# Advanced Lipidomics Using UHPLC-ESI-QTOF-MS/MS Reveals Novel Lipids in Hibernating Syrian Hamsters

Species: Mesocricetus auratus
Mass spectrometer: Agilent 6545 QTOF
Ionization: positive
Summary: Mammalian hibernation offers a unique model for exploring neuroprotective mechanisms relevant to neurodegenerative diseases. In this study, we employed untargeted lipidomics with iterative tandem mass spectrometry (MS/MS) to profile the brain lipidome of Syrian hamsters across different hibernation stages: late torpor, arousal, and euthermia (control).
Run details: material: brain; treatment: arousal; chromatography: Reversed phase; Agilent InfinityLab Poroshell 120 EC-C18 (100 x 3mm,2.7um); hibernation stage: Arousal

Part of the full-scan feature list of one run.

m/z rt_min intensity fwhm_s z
151.122 13.54 5.1e2 19 -
521.337 13.54 5.1e2 13 -
550.989 13.55 5.5e2 26 -
773.661 13.57 2.5e3 10 1
780.790 13.57 1.1e3 10 1
177.013 13.57 5.8e2 10 -
789.636 13.59 1.9e3 12 1
792.790 13.59 1.0e3 7 1
338.255 13.59 7.3e2 107 -
824.817 13.59 6.5e2 9 -
667.645 13.59 5.9e2 21 -
361.223 13.59 5.5e2 23 -
162.112 13.59 5.1e2 6 -
224.212 13.59 4.9e2 5 -
374.327 13.60 6.9e2 152 -
116.107 13.60 5.9e2 41 -
383.028 13.60 5.7e2 7 -
225.136 13.60 5.4e2 11 -
799.678 13.62 1.5e3 11 1
429.375 13.62 1.5e3 17 -
815.652 13.62 1.4e3 11 1
794.722 13.64 4.0e3 12 -
900.781 13.64 6.3e2 17 -
333.299 13.64 6.1e2 36 -
760.580 13.64 5.8e2 29 -
378.330 13.64 4.8e2 8 -
185.013 13.65 2.8e3 348 -
721.718 13.65 2.2e3 21 1
825.694 13.65 2.1e3 12 1
847.822 13.65 9.6e2 10 1
963.813 13.65 7.8e2 4 -
689.020 13.65 7.6e2 274 2
550.628 13.65 7.3e2 15 -
221.117 13.65 6.9e2 157 -
192.138 13.65 6.2e2 37 -
905.876 13.67 2.6e3 9 1
913.796 13.67 2.4e3 16 1
953.813 13.67 1.6e3 22 1
898.783 13.67 1.1e3 9 -
142.140 13.67 1.1e3 13 -
872.769 13.67 7.7e2 15 -
699.639 13.67 6.8e2 8 -
702.975 13.67 5.4e2 7 -
820.738 13.69 4.1e3 11 -
841.667 13.69 1.8e3 10 1
140.143 13.69 1.0e3 157 -
851.710 13.69 8.9e2 12 1
355.034 13.69 6.0e2 5 -
270.000 13.69 6.0e2 43 -
351.194 13.69 6.0e2 7 -
150.127 13.69 5.8e2 21 -
846.754 13.70 1.9e3 13 -
107.967 13.70 9.9e2 207 -
732.546 13.70 8.8e2 355 -
963.870 13.70 7.8e2 48 -
122.097 13.70 6.7e2 38 -
522.953 13.70 6.2e2 44 -
184.134 13.70 5.0e2 13 -
867.684 13.72 8.2e2 10 1
436.384 13.72 5.9e2 25 -
878.827 13.74 7.8e2 5 -
477.310 13.74 7.1e2 110 -
300.289 13.74 6.3e2 15 -
416.373 13.74 5.6e2 26 -
469.315 13.74 5.6e2 11 -
159.037 13.75 1.3e3 286 -
172.096 13.75 8.4e2 65 -
977.887 13.75 6.5e2 12 -
776.571 13.75 5.7e2 25 -
723.698 13.77 1.7e3 11 1
137.108 13.77 5.7e2 12 -
794.806 13.79 1.8e3 12 1
890.863 13.79 7.8e2 7 1
415.273 13.79 7.1e2 26 -
703.538 13.79 5.7e2 7 -
138.091 13.79 5.1e2 18 -
787.678 13.80 2.3e3 13 1
803.652 13.80 2.2e3 12 1
1113.951 13.80 6.8e2 4 1
341.397 13.80 6.4e2 13 -
181.170 13.80 5.8e2 90 -
737.539 13.82 6.2e2 12 -
808.738 13.84 3.3e3 14 -
813.694 13.84 1.4e3 13 1
933.925 13.84 1.1e3 11 -
908.828 13.84 1.1e3 9 1
242.974 13.84 7.4e2 93 -
453.165 13.84 5.9e2 12 -
1019.966 13.84 5.5e2 17 -
101.059 13.84 5.4e2 19 -
839.709 13.85 1.4e3 13 1
829.668 13.85 1.2e3 15 1
932.922 13.85 1.1e3 10 -
855.684 13.85 9.4e2 15 1
765.577 13.85 7.6e2 305 -
465.332 13.85 6.6e2 24 -
355.033 13.85 5.3e2 13 -
430.295 13.85 5.0e2 8 -
477.030 13.85 4.8e2 19 -
834.754 13.87 2.5e3 13 -
926.800 13.87 1.1e3 15 1
860.768 13.87 8.8e2 14 -
337.179 13.87 7.4e2 96 -
565.966 13.87 5.3e2 5 -
358.368 13.87 5.2e2 13 -
806.805 13.87 4.9e2 9 -
118.123 13.89 1.3e3 305 -
736.742 13.89 7.9e2 16 -
521.337 13.89 4.8e2 12 -
989.806 13.90 3.3e3 5 1
901.797 13.90 2.7e3 16 1
735.732 13.90 1.0e3 19 -
931.756 13.90 7.9e2 6 -
177.014 13.90 6.9e2 43 -
893.882 13.90 6.0e2 6 -
980.928 13.90 5.9e2 6 -
947.730 13.90 5.3e2 6 1
143.125 13.92 1.1e3 360 -
964.873 13.94 8.3e2 37 -
936.902 13.94 6.1e2 9 -
703.540 13.94 5.8e2 5 -
240.153 13.94 5.6e2 13 -
892.877 13.95 9.5e2 11 -
498.401 13.95 7.2e2 5 -
790.586 13.95 6.3e2 98 -
898.973 13.95 5.0e2 38 -
546.997 13.97 2.3e3 345 -
737.713 13.97 1.0e3 31 -
528.410 13.97 5.3e2 26 -
109.101 13.97 5.1e2 9 -
991.902 13.99 5.6e2 27 1
151.122 13.99 5.4e2 16 -
689.523 13.99 5.2e2 44 -
393.008 14.00 8.2e2 129 -
550.628 14.00 6.5e2 20 -
138.091 14.02 6.8e2 15 -
165.138 14.02 5.5e2 10 -
270.967 14.02 5.2e2 7 -
801.694 14.04 4.3e3 9 1
808.822 14.04 9.2e2 9 -
296.295 14.04 6.8e2 33 -
172.133 14.04 5.2e2 11 -
906.760 14.05 8.3e2 7 -
371.228 14.05 6.5e2 87 -
538.947 14.05 4.9e2 33 -
142.140 14.07 1.1e3 7 -
144.102 14.07 6.3e2 20 -
440.358 14.07 6.0e2 23 -
586.460 14.07 5.7e2 29 -
827.709 14.09 2.2e3 10 1
843.684 14.09 1.8e3 12 1
900.801 14.09 1.7e3 8 -
879.742 14.09 9.5e2 10 -
895.714 14.09 8.7e2 11 1
905.755 14.09 8.5e2 7 -
921.729 14.09 8.0e2 7 -
820.823 14.09 7.0e2 10 1
449.035 14.09 6.5e2 20 -
227.214 14.09 5.3e2 17 -
351.194 14.09 5.1e2 10 -
848.769 14.10 3.1e3 12 -
853.725 14.10 1.8e3 11 1
874.785 14.10 1.7e3 13 -
178.134 14.10 1.2e3 151 -
272.258 14.10 8.7e2 114 -
150.127 14.10 5.8e2 20 -
869.699 14.12 1.5e3 14 1
108.081 14.12 6.0e2 49 -
224.212 14.12 6.0e2 19 -
355.033 14.12 5.5e2 13 -
774.981 14.12 5.2e2 11 -
875.853 14.12 4.9e2 9 -
787.019 14.12 4.8e2 6 -
933.908 14.14 1.7e3 10 1
327.381 14.14 1.1e3 345 -
750.753 14.14 7.0e2 26 -
500.380 14.14 5.5e2 7 -
229.002 14.15 6.0e2 11 -
151.122 14.15 5.4e2 10 -
256.299 14.15 5.1e2 15 -
950.900 14.17 6.7e2 59 -
136.112 14.17 6.5e2 13 -
749.749 14.19 1.1e3 28 -
906.894 14.19 7.7e2 8 1
558.436 14.19 7.4e2 139 -
415.273 14.19 7.1e2 161 -
736.997 14.19 5.6e2 10 -
386.381 14.20 8.0e2 321 -
457.289 14.20 5.7e2 22 -
273.184 14.20 5.5e2 9 -
565.966 14.20 5.2e2 8 -
594.982 14.22 8.0e2 326 -
361.223 14.22 6.1e2 19 -
225.135 14.22 5.9e2 9 -
466.370 14.22 5.5e2 34 -
906.860 14.24 1.3e3 9 1
419.275 14.24 9.3e2 191 -
298.346 14.24 8.1e2 253 -
742.992 14.24 8.0e2 313 -
481.025 14.24 7.6e2 240 -
162.112 14.24 6.8e2 140 -
981.845 14.24 6.8e2 30 1
392.354 14.24 6.1e2 26 -
379.281 14.24 4.9e2 25 -
454.373 14.24 4.8e2 8 -
227.216 14.25 6.2e2 16 -
356.333 14.25 5.9e2 30 -
528.438 14.25 5.1e2 10 -
822.837 14.27 1.2e3 10 1
831.683 14.29 3.3e3 14 1
131.162 14.29 1.3e3 86 -
416.372 14.29 6.2e2 42 -
334.222 14.29 5.4e2 26 -
815.709 14.30 3.2e3 15 1
836.770 14.30 2.3e3 15 -
841.725 14.30 1.1e3 15 1
857.699 14.30 1.1e3 14 1
751.729 14.30 9.3e2 29 1
116.107 14.30 8.3e2 37 -
309.228 14.30 7.0e2 91 -
883.719 14.30 6.8e2 10 -
138.092 14.30 5.0e2 19 -
519.002 14.32 8.6e2 330 -
867.741 14.32 6.7e2 15 -
868.745 14.32 6.0e2 11 -
192.137 14.32 5.8e2 8 -
297.986 14.34 6.9e2 89 -
270.315 14.34 5.9e2 18 -
165.138 14.34 5.4e2 24 -
542.425 14.34 5.1e2 6 -
903.812 14.35 3.8e3 16 1
862.784 14.35 1.4e3 13 -
936.862 14.35 7.7e2 8 -
251.185 14.35 6.4e2 31 -
898.970 14.35 5.6e2 7 -
297.202 14.35 5.5e2 17 -
604.977 14.35 5.5e2 7 -
326.378 14.37 4.0e3 423 -
155.154 14.37 4.0e3 379 -
765.744 14.37 6.9e2 28 -
760.579 14.37 5.9e2 14 -
711.547 14.37 5.0e2 4 -
995.859 14.39 2.5e3 10 1
131.006 14.39 2.1e3 346 -
929.827 14.39 1.2e3 16 1
613.476 14.39 6.3e2 67 -
954.833 14.39 5.6e2 8 1
637.625 14.39 5.0e2 15 -
136.112 14.40 7.2e2 6 -
300.289 14.40 6.9e2 19 -
229.002 14.40 5.8e2 14 -
737.541 14.40 4.9e2 17 -
520.333 14.42 1.8e3 445 -
413.266 14.42 7.3e2 47 -
522.953 14.42 6.5e2 54 -
120.984 14.42 6.0e2 55 -
549.971 14.42 5.6e2 26 -
361.223 14.42 5.6e2 36 -
771.023 14.42 5.1e2 9 -
457.289 14.42 4.9e2 5 -
234.185 14.44 1.3e3 190 -
256.977 14.45 1.0e3 268 -
920.908 14.45 9.6e2 10 1
240.154 14.45 7.0e2 52 -
242.973 14.45 5.6e2 7 -
964.934 14.47 7.2e2 17 1
338.255 14.47 7.1e2 187 -
392.355 14.47 6.4e2 7 -
550.988 14.47 6.1e2 31 -
154.141 14.49 7.6e2 49 -
465.388 14.49 7.2e2 12 -
122.096 14.49 5.6e2 31 -
506.958 14.49 5.6e2 11 -
477.031 14.49 5.5e2 27 -
466.368 14.52 6.7e2 39 -
702.974 14.52 5.6e2 11 -
528.409 14.52 5.1e2 7 -
144.102 14.54 5.6e2 22 -
273.185 14.54 5.5e2 13 -
585.445 14.54 5.5e2 28 -
225.135 14.54 5.3e2 10 -
902.817 14.55 3.1e3 9 -
923.746 14.55 1.7e3 9 1
907.772 14.55 1.5e3 11 1
856.744 14.55 8.3e2 12 -
760.578 14.55 5.9e2 9 -
586.464 14.55 5.8e2 21 -
494.565 14.55 5.7e2 28 -
876.801 14.57 3.0e3 12 -
881.757 14.57 1.5e3 11 1
897.731 14.57 1.3e3 11 1
456.285 14.57 1.3e3 418 1
185.168 14.57 9.1e2 54 -
300.289 14.57 7.5e2 10 -
542.428 14.57 5.2e2 16 -
850.785 14.59 3.4e3 12 -
871.713 14.59 1.4e3 11 -
401.348 14.59 1.2e3 369 -
848.854 14.59 5.1e2 7 -
114.111 14.60 1.9e3 375 -
855.741 14.60 1.3e3 12 -
215.983 14.60 6.5e2 132 -
565.967 14.60 5.0e2 19 -
150.126 14.62 6.0e2 9 -
703.536 14.62 5.9e2 10 -
872.718 14.64 8.3e2 12 -
465.332 14.64 6.9e2 73 -
453.166 14.64 6.1e2 64 -
617.005 14.64 4.8e2 33 -
370.991 14.65 1.1e3 340 -
409.372 14.65 8.5e2 335 -
383.028 14.65 6.4e2 74 -
224.212 14.65 5.1e2 33 -
300.988 14.67 9.4e2 225 -
882.567 14.67 7.9e2 312 -
787.017 14.67 5.8e2 37 -
571.429 14.67 5.1e2 7 -
609.593 14.69 8.0e2 115 -
168.147 14.69 6.0e2 11 -
779.760 14.70 8.3e2 21 1
214.982 14.70 7.5e2 42 -
961.938 14.70 5.9e2 8 -
365.106 14.70 5.1e2 5 -
465.388 14.72 8.9e2 19 -
138.091 14.72 7.9e2 78 -
351.194 14.72 7.0e2 79 -
585.445 14.72 5.1e2 43 -
464.430 14.72 4.8e2 9 -
978.946 14.74 5.6e2 9 -
284.180 14.74 5.4e2 7 -
187.032 14.74 5.3e2 19 -
270.315 14.74 5.1e2 10 -
184.133 14.74 5.0e2 13 -
110.084 14.75 9.3e2 68 -
528.436 14.75 5.5e2 16 -
440.358 14.75 5.5e2 40 -
777.781 14.75 5.1e2 13 -
844.744 14.77 8.3e2 19 -
169.170 14.79 1.5e3 375 -
283.012 14.79 8.4e2 288 -
151.122 14.79 6.7e2 23 -
333.299 14.79 6.6e2 59 -
565.967 14.79 6.2e2 22 -
702.973 14.79 5.3e2 31 -
736.998 14.79 5.3e2 43 -
697.652 14.79 5.1e2 15 -
934.896 14.80 1.2e3 7 1
430.293 14.80 5.9e2 19 -
1009.876 14.82 7.9e2 26 1
329.019 14.82 7.8e2 167 -
525.015 14.82 7.4e2 229 -
538.948 14.82 4.9e2 18 -
905.827 14.84 1.9e3 20 -
226.988 14.84 1.3e3 26 -
192.138 14.84 5.7e2 23 -
136.112 14.84 5.4e2 22 -
898.970 14.84 5.0e2 11 -
931.843 14.85 1.2e3 17 -
673.026 14.85 7.3e2 299 -
521.336 14.85 6.0e2 30 -
258.279 14.85 4.8e2 16 -
477.310 14.87 6.1e2 65 -
571.427 14.87 5.6e2 9 -
477.030 14.87 5.0e2 39 -
680.481 14.87 4.9e2 21 -
457.289 14.87 4.9e2 6 -
859.715 14.89 1.1e3 18 1
864.799 14.89 8.8e2 24 -
402.233 14.89 4.9e2 17 -
838.784 14.90 2.9e3 18 1
906.833 14.90 1.5e3 20 -
843.741 14.90 1.2e3 20 -
181.170 14.90 6.6e2 67 -
726.997 14.90 5.4e2 34 -
165.138 14.92 5.7e2 27 -
604.977 14.92 5.4e2 20 -
399.356 14.94 9.9e2 344 -
381.340 14.94 7.1e2 90 -
673.531 14.94 5.7e2 12 -
737.541 14.94 5.5e2 24 -
932.847 14.95 8.0e2 19 -
157.975 14.95 5.2e2 8 -
227.001 14.97 9.7e2 13 -
1024.895 14.97 7.4e2 33 -
413.266 14.97 6.8e2 117 -
136.112 14.97 5.4e2 11 -
306.306 14.99 5.4e2 21 -
696.438 14.99 4.9e2 11 -
128.126 15.00 1.3e3 32 -
985.892 15.00 5.8e2 6 -
403.361 15.02 2.4e3 422 -
534.996 15.02 8.6e2 313 -
251.185 15.02 5.2e2 21 -
457.288 15.02 5.1e2 58 -
948.941 15.04 1.1e3 8 1
992.964 15.04 6.2e2 10 -
228.196 15.04 6.1e2 41 -
246.952 15.05 5.9e2 8 -
759.652 15.05 5.5e2 77 -
344.299 15.05 5.2e2 29 -
